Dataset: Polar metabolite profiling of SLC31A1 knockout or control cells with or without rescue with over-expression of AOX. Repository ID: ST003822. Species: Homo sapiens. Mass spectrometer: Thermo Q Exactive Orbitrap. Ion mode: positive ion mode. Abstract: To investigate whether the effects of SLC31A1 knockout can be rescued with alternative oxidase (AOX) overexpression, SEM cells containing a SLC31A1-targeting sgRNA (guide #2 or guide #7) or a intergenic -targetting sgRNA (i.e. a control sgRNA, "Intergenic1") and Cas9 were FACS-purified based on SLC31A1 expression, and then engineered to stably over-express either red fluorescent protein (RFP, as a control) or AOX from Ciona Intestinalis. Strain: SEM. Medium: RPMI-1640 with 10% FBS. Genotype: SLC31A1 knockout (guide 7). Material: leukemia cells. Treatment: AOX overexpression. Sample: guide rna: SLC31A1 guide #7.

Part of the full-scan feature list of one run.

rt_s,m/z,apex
138,355.171,8.0e4
138,152.107,6.9e4
138,336.064,6.7e4
138,283.072,6.7e4
138,846.659,5.5e4
140,423.150,3.5e5
140,165.102,1.1e5
140,198.112,1.0e5
140,275.113,8.6e4
140,308.069,8.4e4
141,277.081,1.8e5
141,206.092,1.6e5
141,449.111,1.5e5
141,260.103,9.1e4
141,194.085,8.5e4
141,219.057,6.3e4
141,100.063,6.1e4
141,377.042,5.7e4
141,343.039,5.6e4
143,241.082,2.4e5
143,176.082,1.1e5
143,870.686,8.2e4
143,237.098,6.6e4
143,197.128,6.2e4
144,261.087,2.5e5
144,446.991,2.3e5
144,870.988,1.3e5
144,234.077,9.2e4
144,186.112,4.9e4
146,178.097,3.8e5
146,256.175,3.1e5
146,215.139,2.0e5
146,405.139,1.9e5
146,398.046,1.6e5
146,293.124,1.5e5
146,196.097,1.4e5
146,240.152,1.3e5
146,138.079,1.1e5
146,817.645,1.1e5
146,462.966,1.1e5
146,815.688,1.0e5
146,84.064,8.1e4
146,239.079,7.1e4
146,800.644,6.0e4
146,160.133,5.7e4
146,141.102,5.6e4
146,779.570,5.6e4
147,216.123,3.4e5
147,211.108,3.2e5
147,199.097,2.2e5
147,168.079,1.6e5
147,167.089,1.5e5
147,568.990,1.3e5
147,276.097,1.3e5
147,310.103,1.3e5
147,220.072,1.1e5
147,300.071,9.3e4
147,421.016,6.7e4
147,241.154,5.9e4
147,222.156,5.9e4
147,167.106,5.9e4
149,169.133,2.0e5
149,214.107,1.8e5
149,208.016,1.8e5
149,255.061,1.3e5
149,270.109,1.2e5
149,177.112,1.1e5
149,211.045,9.5e4
149,394.068,9.2e4
149,437.046,7.7e4
149,522.081,6.9e4
149,586.122,6.4e4
150,212.149,2.7e5
150,294.054,1.9e5
150,776.636,6.2e4
150,128.143,5.9e4
152,376.058,1.8e5
152,332.330,1.1e5
152,371.107,6.4e4
152,184.133,5.0e4
153,114.091,4.1e5
153,370.045,2.9e5
153,208.108,2.4e5
153,355.112,2.3e5
153,148.087,2.3e5
153,267.097,1.8e5
153,181.097,1.3e5
153,221.056,1.2e5
153,386.019,1.0e5
153,341.140,7.4e4
153,225.087,6.6e4
153,188.128,6.2e4
153,385.069,6.1e4
153,420.317,5.7e4
153,194.085,5.7e4
153,377.094,5.5e4
153,119.060,5.5e4
153,321.118,5.2e4
153,91.054,4.8e4
155,351.081,3.5e5
155,130.086,1.9e5
155,421.134,1.8e5
155,133.086,1.2e5
155,268.960,9.2e4
155,337.102,6.4e4
155,373.061,6.2e4
156,174.112,5.9e4
156,329.097,5.2e4
158,167.074,2.3e5
158,368.069,1.7e5
158,295.091,1.6e5
158,167.087,1.4e5
158,227.066,1.0e5
158,122.079,1.0e5
158,236.103,9.7e4
158,172.116,8.7e4
158,181.026,8.2e4
158,368.080,8.1e4
158,249.087,7.5e4
158,167.025,5.9e4
159,136.063,2.4e5
159,388.056,2.1e5
159,213.123,1.0e5
159,193.134,7.7e4
161,299.086,1.3e5
161,199.071,9.7e4
161,258.080,7.1e4
161,506.085,6.9e4
161,146.081,6.1e4
161,139.050,5.7e4
162,151.050,9.3e4
164,166.088,3.6e5
164,152.082,1.8e5
164,341.042,1.4e5
164,298.096,1.3e5
164,215.256,1.2e5
164,313.143,6.1e4
164,180.077,5.3e4
165,166.109,1.9e5
165,166.050,1.6e5
165,127.055,1.4e5
165,118.050,1.4e5
165,167.076,1.2e5
165,166.120,1.1e5
165,761.985,8.5e4
165,237.087,8.3e4
165,355.062,8.3e4
165,276.115,8.0e4
165,163.087,7.5e4
165,269.132,6.6e4
167,146.980,2.7e5
167,208.154,2.2e5
167,554.104,2.2e5
167,229.070,1.3e5
167,317.097,1.2e5
167,552.141,8.7e4
167,79.041,8.1e4
167,321.118,5.8e4
168,166.156,3.1e5
168,278.074,1.8e5
168,134.047,1.5e5
168,134.081,1.5e5
168,248.103,1.3e5
168,89.059,1.2e5
168,475.073,1.1e5
168,622.068,9.7e4
168,157.170,9.4e4
168,188.055,9.2e4
168,228.232,8.0e4
168,206.139,6.0e4
168,201.123,6.0e4
170,271.092,4.1e5
170,304.299,3.7e5
170,251.102,3.0e5
170,212.055,1.5e5
170,238.118,1.3e5
170,125.066,1.3e5
170,202.180,1.2e5
170,273.060,1.2e5
170,280.100,1.1e5
170,444.378,9.6e4
170,240.080,9.0e4
170,172.097,9.0e4
170,477.106,8.9e4
170,404.155,8.7e4
170,349.149,8.5e4
170,90.091,7.0e4
171,111.055,4.3e5
171,351.165,1.8e5
171,141.055,1.5e5
171,283.092,1.1e5
171,129.102,1.1e5
171,229.154,1.0e5
171,513.154,8.9e4
171,100.076,7.8e4
171,324.064,7.5e4
171,265.082,6.7e4
173,278.113,2.9e5
173,196.060,2.7e5
173,170.118,2.5e5
173,266.113,2.4e5
173,185.044,1.1e5
173,191.095,9.7e4
173,385.086,8.0e4
173,260.185,7.8e4
173,352.320,6.3e4
174,500.196,3.1e5
174,190.107,1.8e5
174,524.097,1.7e5
174,227.103,1.7e5
174,120.065,1.5e5
174,339.128,1.4e5
174,136.063,1.4e5
174,265.129,9.2e4
174,228.098,8.9e4
174,171.065,8.5e4
174,478.090,7.6e4
176,253.082,2.6e5
176,188.092,2.4e5
176,298.139,1.3e5
176,188.128,1.2e5
176,166.074,1.1e5
176,228.087,8.1e4
176,295.139,8.0e4
177,168.101,1.9e5
177,280.129,1.9e5
177,281.113,1.0e5
177,183.113,9.5e4
177,309.126,7.9e4
177,136.112,5.4e4
179,482.904,3.6e5
179,197.092,3.5e5
179,269.113,2.9e5
179,199.108,1.7e5
179,498.879,1.6e5
179,243.112,1.6e5
179,158.081,1.3e5
179,161.165,7.2e4
180,246.170,3.8e5
180,239.103,2.7e5
180,268.093,2.5e5
180,327.118,1.7e5
180,218.102,1.7e5
180,184.084,1.7e5
180,150.068,1.6e5
180,303.070,1.4e5
180,139.123,1.3e5
180,122.060,9.1e4
180,142.086,6.4e4
182,104.071,3.3e5
182,159.076,3.2e5
182,187.071,1.6e5
182,166.083,1.6e5
182,198.076,1.5e5
182,188.079,1.3e5
182,194.092,1.3e5
182,289.103,9.6e4
182,153.091,8.8e4
183,170.045,3.7e5
183,212.103,1.7e5
183,80.049,9.4e4
183,213.160,9.0e4
183,628.006,8.1e4
185,271.045,3.7e5
185,131.060,3.0e5
185,162.076,2.8e5
185,148.063,2.4e5
185,910.845,2.3e5
185,904.585,2.1e5
185,164.082,2.1e5
185,140.071,1.7e5
185,224.103,1.3e5
185,170.092,8.9e4
185,198.113,7.6e4
185,900.852,7.2e4
186,211.071,2.7e5
186,905.889,2.4e5
186,130.050,2.2e5
186,196.108,2.1e5
186,255.097,2.1e5
186,279.058,1.9e5
186,255.108,1.5e5
186,750.534,1.5e5
186,894.846,1.3e5
186,200.092,1.3e5
186,523.955,1.2e5
186,365.091,8.5e4
186,277.129,8.2e4
186,371.107,7.7e4
186,233.085,7.6e4
186,187.054,7.4e4
186,420.317,7.2e4
186,90.091,5.8e4
187,315.122,3.8e5
187,724.523,2.3e5
187,126.055,2.2e5
187,288.119,1.3e5
187,633.022,1.2e5
187,806.563,1.2e5
187,164.067,9.5e4
187,460.070,9.2e4
187,380.166,7.2e4
187,245.113,6.0e4
189,474.008,4.0e5
189,332.148,3.6e5
189,434.311,3.2e5
189,329.097,2.3e5
189,205.082,2.3e5
189,123.079,2.1e5
189,239.175,2.0e5
189,311.073,1.9e5
189,876.915,1.9e5
189,766.530,1.6e5
189,213.098,1.2e5
189,107.060,1.2e5
189,718.533,1.1e5
189,835.599,1.1e5
189,792.548,1.0e5
189,285.108,1.0e5
189,343.152,1.0e5
189,128.071,1.0e5
189,778.567,9.9e4
189,87.399,9.4e4
189,209.092,8.4e4
189,206.102,8.3e4
189,796.579,8.3e4
189,862.618,8.3e4
189,627.530,7.7e4
190,156.065,3.2e5
190,185.081,1.8e5
190,294.108,1.8e5
190,139.050,1.7e5
190,172.087,1.2e5
190,284.124,1.1e5
190,800.609,1.1e5
190,266.076,7.3e4
190,257.113,7.1e4
192,182.092,3.7e5
192,302.050,3.1e5
192,169.061,3.1e5
192,202.071,2.6e5
192,267.145,2.2e5
192,184.108,2.1e5
192,230.248,1.8e5
192,124.039,1.6e5
192,287.123,1.6e5
192,794.561,1.3e5
192,102.068,1.2e5
192,87.623,9.9e4
192,86.060,9.8e4
192,225.087,9.2e4
192,324.118,8.9e4
192,216.086,8.8e4
192,773.581,8.1e4
192,360.180,6.6e4
192,343.129,6.5e4
193,479.944,2.6e5
193,529.015,2.5e5
193,442.036,2.1e5
193,185.024,1.6e5
193,832.581,1.2e5
193,185.078,1.1e5
193,716.553,1.1e5
193,837.609,9.9e4
193,369.091,9.2e4
193,745.589,8.1e4
195,846.897,2.2e5
195,311.185,1.5e5
195,707.536,1.1e5
195,298.111,9.4e4
195,140.082,6.9e4
196,120.068,3.7e5
196,166.153,3.1e5
196,193.078,1.7e5
196,166.110,1.5e5
196,119.060,1.5e5
196,84.044,1.2e5
196,289.065,1.1e5
196,150.055,1.1e5
196,377.144,9.4e4
196,84.064,8.7e4
198,245.065,1.4e5
198,288.071,1.2e5
198,780.582,1.0e5
198,270.315,1.0e5
198,243.097,8.6e4
199,165.066,3.9e5
199,177.066,3.0e5
199,323.103,2.7e5
199,131.034,1.5e5
199,234.133,1.3e5
199,156.077,8.0e4
199,685.014,8.0e4
199,150.103,7.1e4
199,663.450,6.7e4
199,239.072,5.4e4
201,152.070,2.9e5
201,171.084,1.4e5
201,269.046,1.3e5
201,144.065,1.1e5
